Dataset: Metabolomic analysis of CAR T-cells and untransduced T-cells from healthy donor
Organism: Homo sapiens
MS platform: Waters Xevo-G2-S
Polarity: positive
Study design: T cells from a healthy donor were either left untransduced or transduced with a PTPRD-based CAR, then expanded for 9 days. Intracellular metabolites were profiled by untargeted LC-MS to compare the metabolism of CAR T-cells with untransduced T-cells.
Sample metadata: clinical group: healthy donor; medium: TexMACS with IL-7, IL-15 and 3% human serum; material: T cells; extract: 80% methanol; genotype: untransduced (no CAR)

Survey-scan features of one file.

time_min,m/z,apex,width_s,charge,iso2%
11.65,229.124,3.0e4,5,-,-
11.65,407.008,2.8e4,5,-,-
11.65,437.043,2.7e4,5,-,-
11.66,164.078,2.7e4,6,-,-
11.68,288.314,1.9e5,4,1,-
11.68,445.314,9.1e4,10,1,-
11.68,344.308,3.1e4,4,-,-
11.70,304.310,1.4e5,4,1,-
11.71,447.330,2.4e5,12,1,4
11.71,369.219,1.2e5,4,-,-
11.77,417.280,8.6e4,14,1,11
11.77,402.283,8.2e4,4,1,-
11.78,244.284,6.0e4,4,-,-
11.80,530.398,1.1e5,5,1,-
11.80,551.331,4.1e4,5,-,-
11.83,277.163,1.7e5,5,1,-
11.83,255.179,1.7e5,5,1,-
11.83,195.153,5.4e4,5,-,-
11.85,304.309,1.2e5,4,-,-
11.85,340.385,4.8e4,4,-,-
11.85,342.401,2.8e4,4,-,-
11.87,469.222,1.1e5,4,-,-
11.87,413.248,9.6e4,4,1,-
11.87,429.225,7.1e4,4,-,-
11.89,247.198,5.0e4,4,-,-
11.90,276.279,3.2e4,5,2,-
11.92,535.340,4.9e4,4,2,-
11.92,280.210,3.6e4,4,-,-
11.92,240.215,3.1e4,4,-,-
11.95,179.121,1.6e5,5,-,-
11.95,574.427,1.2e5,4,1,-
11.95,461.311,8.0e4,6,1,21
11.95,595.362,4.4e4,4,-,-
11.95,557.399,3.5e4,4,-,-
11.95,375.292,3.4e4,4,-,-
11.97,1055.991,9.0e4,6,3,-
11.97,528.282,6.0e4,5,-,-
11.97,340.385,4.6e4,5,-,-
11.97,451.212,3.6e4,5,-,-
12.02,557.348,4.2e4,5,1,-
12.03,365.199,4.9e4,3,-,-
12.07,906.278,3.1e4,10,-,-
12.09,618.458,9.1e4,4,1,-
12.09,1208.035,4.5e4,8,-,-
12.09,579.370,4.0e4,4,2,-
12.09,988.849,3.8e4,10,-,-
12.09,639.391,3.8e4,4,-,-
12.09,1207.921,3.7e4,8,3,-
12.09,1208.367,3.6e4,8,-,-
12.09,988.574,3.4e4,9,-,-
12.09,1087.431,3.3e4,8,-,-
12.09,1087.533,2.9e4,8,-,-
12.09,988.485,2.9e4,9,-,-
12.09,601.430,2.8e4,4,-,-
12.09,1207.808,2.8e4,8,3,-
12.10,988.756,4.4e4,9,-,-
12.10,988.666,4.0e4,7,-,-
12.10,395.199,3.5e4,4,-,-
12.10,1087.332,3.0e4,9,-,-
12.10,906.360,2.9e4,6,-,-
12.12,333.175,5.1e4,4,-,-
12.12,451.211,4.7e4,15,-,-
12.12,467.187,3.4e4,13,1,-
12.12,266.194,2.8e4,4,-,-
12.14,505.343,6.5e4,4,1,30
12.14,635.415,3.1e4,4,-,-
12.15,469.221,9.3e4,7,1,-
12.15,429.225,3.4e4,7,1,-
12.15,373.248,3.0e4,4,-,-
12.17,342.400,2.8e4,5,-,-
12.21,667.443,1.8e5,4,1,-
12.21,662.487,5.9e4,4,1,-
12.21,340.385,5.0e4,4,-,-
12.21,369.254,3.5e4,4,-,-
12.21,295.191,3.2e4,7,1,-
12.24,679.443,2.8e4,4,-,-
12.26,282.227,6.3e4,4,-,-
12.26,271.209,5.8e4,8,1,19
12.26,370.325,4.0e4,4,-,-
12.27,302.329,4.7e4,4,-,-
12.27,549.375,4.3e4,4,-,-
12.27,277.199,3.1e4,6,-,-
12.29,339.204,3.4e4,4,-,-
12.31,711.474,9.5e4,5,1,-
12.31,414.364,8.1e4,4,-,-
12.31,706.518,3.4e4,4,-,-
12.31,367.232,2.7e4,5,-,-
12.33,377.202,9.0e4,4,1,-
12.33,212.254,5.6e4,4,-,-
12.36,662.464,2.9e4,4,-,-
12.39,369.254,3.0e4,7,-,-
12.39,409.312,2.8e4,9,1,-
12.41,429.281,9.8e4,9,1,-
12.41,340.385,4.5e4,5,1,-
12.43,1127.651,4.6e4,12,-,-
12.43,755.503,4.3e4,5,1,-
12.43,375.172,3.1e4,4,-,-
12.45,289.200,5.0e4,5,-,-
12.45,1127.404,4.1e4,14,2,-
12.45,1127.277,3.4e4,13,2,-
12.45,317.159,3.3e4,8,-,-
12.45,1288.176,3.0e4,13,1,-
12.46,1127.528,5.4e4,12,-,-
12.46,1288.319,4.7e4,11,1,-
12.46,1288.462,4.7e4,13,-,-
12.46,1288.604,4.4e4,13,-,-
12.48,1288.747,3.8e4,13,-,-
12.48,461.308,3.2e4,7,1,-
12.48,1270.165,2.8e4,13,-,-
12.50,1244.877,3.8e4,13,-,-
12.50,1244.735,3.3e4,13,-,-
12.50,1245.019,3.3e4,14,1,-
12.50,1244.590,2.9e4,13,-,-
12.51,421.232,1.1e5,4,-,-
12.51,423.231,3.8e4,4,-,-
12.53,256.321,6.1e4,8,1,-
12.53,329.031,3.0e4,8,-,-
12.53,349.018,2.9e4,8,-,-
12.53,327.034,2.8e4,7,-,-
12.55,541.342,4.0e4,4,-,-
12.55,351.015,3.0e4,8,-,-
12.57,457.315,4.4e4,4,-,-
12.57,469.221,4.3e4,4,-,-
12.58,277.202,2.5e5,5,1,-
12.58,262.164,9.2e4,4,-,-
12.58,374.194,7.4e4,5,-,-
12.58,339.182,5.4e4,4,-,-
12.58,178.595,4.7e4,5,-,-
12.58,413.287,4.1e4,7,1,30
12.58,305.094,3.8e4,4,-,-
12.58,342.401,3.1e4,4,-,-
12.58,199.109,2.8e4,5,-,-
12.60,172.183,1.6e5,4,1,-
12.60,316.346,4.5e4,4,-,-
12.62,495.283,3.8e4,4,-,-
12.65,465.261,9.2e4,5,1,38
12.65,260.189,5.8e4,16,1,-
12.65,369.254,3.0e4,4,-,-
12.67,303.198,6.1e4,5,-,-
12.67,585.373,5.7e4,5,1,-
12.69,393.318,1.5e5,4,1,-
12.69,207.623,1.0e5,4,2,-
12.69,449.386,7.5e4,5,1,-
12.69,460.249,7.2e4,4,1,-
12.69,435.363,3.4e4,5,-,-
12.69,292.225,2.8e4,4,-,-
12.70,501.345,4.3e4,4,-,-
12.72,258.300,6.9e4,6,1,-
12.72,503.359,5.8e4,11,1,-
12.72,557.339,5.2e4,5,-,-
12.74,505.375,1.2e5,14,1,5
12.74,539.312,8.8e4,5,1,18
12.74,549.373,6.8e4,5,1,-
12.74,469.221,3.8e4,6,-,-
12.74,453.205,3.5e4,5,-,-
12.74,457.315,3.2e4,8,-,-
12.77,427.245,7.7e4,6,-,-
12.77,629.402,7.5e4,5,-,-
12.77,340.385,4.0e4,5,-,-
12.78,254.232,1.5e5,5,1,-
12.78,294.227,1.4e5,3,1,-
12.78,601.370,9.3e4,5,-,-
12.78,299.207,6.2e4,5,-,-
12.78,509.292,6.0e4,6,-,-
12.78,272.244,3.0e4,3,-,-
12.80,545.376,4.4e4,5,-,-
12.82,343.324,1.8e5,5,1,-
12.82,240.252,1.1e5,5,1,-
12.82,316.347,8.6e4,5,1,-
12.82,365.307,4.7e4,6,1,-
12.84,324.167,8.4e4,4,1,-
12.84,332.343,4.5e4,4,-,-
12.84,342.400,3.9e4,4,-,-
12.84,413.288,3.5e4,4,-,-
12.85,583.342,1.2e5,4,1,17
12.85,593.401,6.1e4,4,1,-
12.85,645.399,5.9e4,4,-,-
12.85,578.390,4.1e4,4,1,40
12.87,673.432,6.5e4,5,1,13
12.87,501.345,3.7e4,7,1,-
12.90,589.404,3.3e4,4,-,-
12.90,553.321,2.9e4,5,-,-
12.92,416.371,6.5e4,4,-,-
12.92,475.328,4.6e4,10,1,-
12.92,689.428,3.8e4,4,-,-
12.94,355.276,2.7e4,5,-,-
12.96,627.373,1.3e5,4,1,20
12.96,717.462,5.0e4,4,1,-
12.96,622.418,4.6e4,4,1,33
12.96,637.432,4.2e4,4,-,-
12.96,272.281,3.4e4,5,-,-
12.97,171.161,3.3e4,21,-,-
12.97,332.346,3.1e4,4,-,-
12.97,457.315,2.9e4,4,-,-
12.99,453.226,2.1e5,4,1,-
12.99,282.302,1.9e5,4,1,-
12.99,297.157,7.1e4,4,-,-
12.99,167.083,6.8e4,5,-,-
12.99,300.314,6.6e4,4,1,-
12.99,149.071,6.2e4,5,-,-
12.99,195.117,6.1e4,5,-,-
12.99,469.201,3.1e4,4,-,-
12.99,158.067,2.9e4,4,-,-
13.01,423.234,9.4e4,5,-,-
13.01,153.585,4.5e4,4,-,-
13.04,671.402,1.1e5,5,1,20
13.04,666.448,4.2e4,5,1,30
13.04,761.493,3.9e4,4,1,-
13.08,413.290,3.0e4,4,-,-
13.09,437.270,4.0e4,35,-,-
13.09,501.345,3.1e4,4,-,-
13.09,245.118,2.9e4,6,-,-
13.11,805.522,2.9e4,3,-,-
13.13,715.432,9.1e4,5,1,-
13.13,249.202,4.6e4,5,1,-
13.13,710.479,3.2e4,5,-,-
13.14,403.325,7.8e4,4,1,-
13.14,315.145,5.3e4,4,-,-
13.18,398.359,9.0e4,9,1,-
13.18,281.318,6.8e4,5,-,-
13.18,168.046,4.0e4,5,-,-
13.20,312.218,5.6e4,4,1,-
13.20,498.214,4.6e4,3,-,-
13.20,228.214,4.5e4,4,-,-
13.20,545.375,2.9e4,6,-,-
13.21,759.461,5.7e4,4,1,-
13.21,343.236,4.8e4,8,-,-
13.23,453.225,1.5e5,5,1,-
13.23,253.161,3.8e4,10,-,-
13.23,142.995,3.3e4,14,-,-
13.25,442.389,4.4e4,5,-,-
13.26,302.329,2.9e4,4,-,-
13.28,426.341,4.1e4,4,-,-
13.28,803.491,3.3e4,5,-,-
13.30,514.189,6.5e4,6,1,12
13.30,240.288,4.0e4,4,-,-
13.30,559.356,2.8e4,6,-,-
13.30,389.345,2.8e4,5,-,-
13.32,498.214,5.4e4,6,1,-
13.32,330.363,3.4e4,4,-,-
13.33,301.158,1.2e5,6,1,-
13.33,168.046,5.6e4,5,-,-
13.33,501.344,2.7e4,4,-,-
13.35,412.340,2.7e4,4,2,-
13.37,489.343,1.5e5,9,1,6
13.37,299.224,3.2e4,4,-,-
13.38,437.436,2.4e5,4,-,-
13.38,227.101,2.3e5,4,2,-
13.38,149.071,2.1e5,4,1,-
13.38,499.205,1.3e5,4,1,-
13.38,119.095,1.1e5,4,-,-
13.38,453.416,7.8e4,4,-,-
13.38,247.615,6.9e4,4,-,-
13.38,353.107,6.5e4,6,1,12
13.38,149.108,4.1e4,4,-,-
13.38,487.329,4.0e4,8,-,-
13.38,219.112,3.8e4,4,-,-
13.38,399.107,3.7e4,4,-,-
13.38,488.338,3.3e4,6,-,-
13.38,715.339,3.1e4,6,1,-
13.38,135.091,3.0e4,4,-,-
13.38,503.353,2.8e4,7,-,-
13.38,295.141,2.7e4,3,-,-
13.40,470.371,5.9e4,4,-,-
13.40,603.386,5.7e4,6,1,-
13.40,1049.158,3.3e4,6,2,-
13.40,491.303,3.0e4,4,-,-
13.40,1048.907,2.7e4,6,2,-
13.42,432.238,8.6e4,4,-,-
13.42,545.374,2.8e4,6,-,-
13.44,331.157,9.1e4,5,-,-
13.44,233.605,7.5e4,4,-,-
13.44,471.185,5.6e4,5,-,-
13.44,723.351,4.6e4,4,-,-
13.44,823.448,4.5e4,4,1,-
13.44,254.120,3.9e4,4,-,-
13.45,425.183,2.0e5,5,1,10
13.45,424.377,1.3e5,4,1,-
13.45,403.325,1.1e5,4,1,-
13.45,381.342,3.1e4,4,-,-
13.47,338.294,2.9e4,5,-,-
13.49,514.401,1.4e5,6,1,-
13.49,647.415,9.3e4,6,1,-
13.49,535.331,6.2e4,6,-,-
13.49,497.373,4.2e4,4,-,-
13.49,542.436,3.4e4,5,-,-
13.52,290.232,3.8e4,5,-,-
13.53,142.997,3.1e4,49,-,-
13.55,459.297,3.0e4,10,-,-
13.57,284.354,1.3e5,9,1,-
13.57,454.218,4.4e4,4,-,-
13.57,469.201,3.1e4,6,-,-
13.57,587.389,2.7e4,5,-,-
13.58,691.445,1.4e5,4,1,9
13.58,579.363,1.2e5,4,1,-
13.58,565.396,7.1e4,4,-,-
13.58,586.466,6.3e4,5,1,-
13.60,561.409,4.4e4,11,1,-
13.60,489.375,3.0e4,7,-,-
13.62,506.433,5.5e4,4,-,-
13.62,275.184,3.2e4,5,-,-
13.62,652.420,2.8e4,12,2,-
13.65,402.391,2.5e5,5,1,-
13.67,735.475,1.7e5,5,1,-
13.67,623.393,1.5e5,5,1,14
13.67,585.433,8.9e4,5,-,-
13.67,630.495,6.8e4,4,1,-
13.67,569.371,6.7e4,5,1,-
13.67,356.418,3.9e4,3,-,-
13.67,274.205,3.1e4,20,-,-
13.67,674.433,2.8e4,12,2,-
13.67,730.520,2.7e4,5,-,-
13.69,367.398,3.1e4,6,1,-
13.70,317.215,5.3e4,5,-,-
13.70,696.447,2.8e4,10,2,-
13.74,779.504,1.8e5,4,1,12
13.74,326.728,1.1e5,3,-,-
13.74,234.180,4.3e4,3,-,-
13.74,774.548,3.3e4,4,-,-
13.74,795.481,2.9e4,4,-,-
13.76,453.222,1.8e5,4,1,-
13.76,667.422,1.3e5,4,1,14
13.76,629.463,7.3e4,4,-,-
13.76,674.523,6.1e4,4,-,-
13.76,613.401,4.7e4,5,1,-
13.77,469.200,5.2e4,6,1,-
13.77,533.376,3.8e4,5,-,-
13.77,450.395,3.7e4,3,-,-
13.77,422.361,2.9e4,4,-,-
13.79,338.293,5.0e4,4,-,-
13.79,367.238,3.7e4,5,-,-
13.79,365.221,3.6e4,5,-,-
13.81,823.534,1.7e5,4,1,-
13.81,423.260,5.7e4,5,2,-
13.81,818.578,3.5e4,4,1,-
13.81,839.510,2.9e4,4,-,-
13.82,690.521,2.0e5,4,1,9
13.82,711.451,9.4e4,4,1,-
13.82,673.491,5.6e4,4,-,-
13.82,718.553,4.2e4,4,-,-
13.82,445.347,3.8e4,21,1,-
13.84,453.405,6.6e4,4,-,-
13.84,625.369,5.8e4,4,-,-
13.86,444.403,3.2e4,4,-,-
13.88,867.563,1.3e5,5,1,13
13.88,445.277,7.4e4,4,2,-
13.88,862.608,3.0e4,5,-,-
13.89,734.550,1.2e5,4,1,-
13.89,381.247,7.1e4,4,2,-
13.89,755.481,6.4e4,4,1,-
13.89,214.934,3.8e4,90,-,-
13.89,357.252,3.6e4,4,-,-
13.89,717.521,3.4e4,4,-,-
13.91,425.249,8.7e4,4,-,-
13.91,437.225,5.7e4,8,-,-
13.91,453.206,5.3e4,6,1,-
13.91,489.377,3.4e4,23,1,-
13.93,911.594,9.4e4,5,1,-
13.93,467.292,8.5e4,5,2,-
13.93,500.318,3.5e4,4,-,-
13.93,464.812,2.8e4,5,-,-
13.94,241.196,1.4e5,4,1,-
13.94,403.262,7.5e4,5,-,-
13.96,783.537,1.6e5,5,1,14
13.96,778.581,6.6e4,5,-,-
13.96,799.512,3.3e4,4,-,-
13.98,489.306,6.8e4,6,2,-
13.98,955.623,5.8e4,5,1,-
13.98,486.826,3.2e4,4,2,-
14.00,392.286,2.5e5,4,1,-
14.00,437.348,2.0e5,4,1,-
14.00,430.245,1.0e5,4,1,-
14.00,308.221,4.9e4,4,1,-
14.01,827.566,8.7e4,4,1,-
14.01,425.277,6.0e4,3,2,-
14.01,401.284,5.7e4,4,-,-
14.01,822.611,3.4e4,4,-,-
14.01,533.407,3.2e4,20,-,-
14.03,368.382,5.5e4,6,1,-
14.03,999.653,3.6e4,4,-,-
14.05,511.321,5.4e4,5,2,-
14.05,371.305,2.9e4,16,-,-
14.06,447.291,4.8e4,4,2,-
14.06,871.597,4.2e4,4,1,-
14.06,323.223,4.0e4,6,-,-
14.08,400.410,1.3e5,5,1,-
14.08,533.336,4.0e4,3,2,-
14.10,476.447,3.9e4,6,1,-
14.12,360.392,1.7e5,5,1,-
14.12,243.154,3.8e4,10,-,-
14.12,469.306,3.3e4,3,-,-
14.12,392.345,2.9e4,4,-,-
14.13,297.136,6.5e4,4,-,-
14.13,330.364,3.2e4,5,1,-
14.13,326.235,2.8e4,5,-,-
14.13,577.435,2.8e4,17,1,-
14.13,555.349,2.7e4,5,2,-
14.15,359.269,2.0e5,5,1,-
14.15,413.317,4.0e4,11,1,-
14.15,354.313,4.0e4,4,-,-
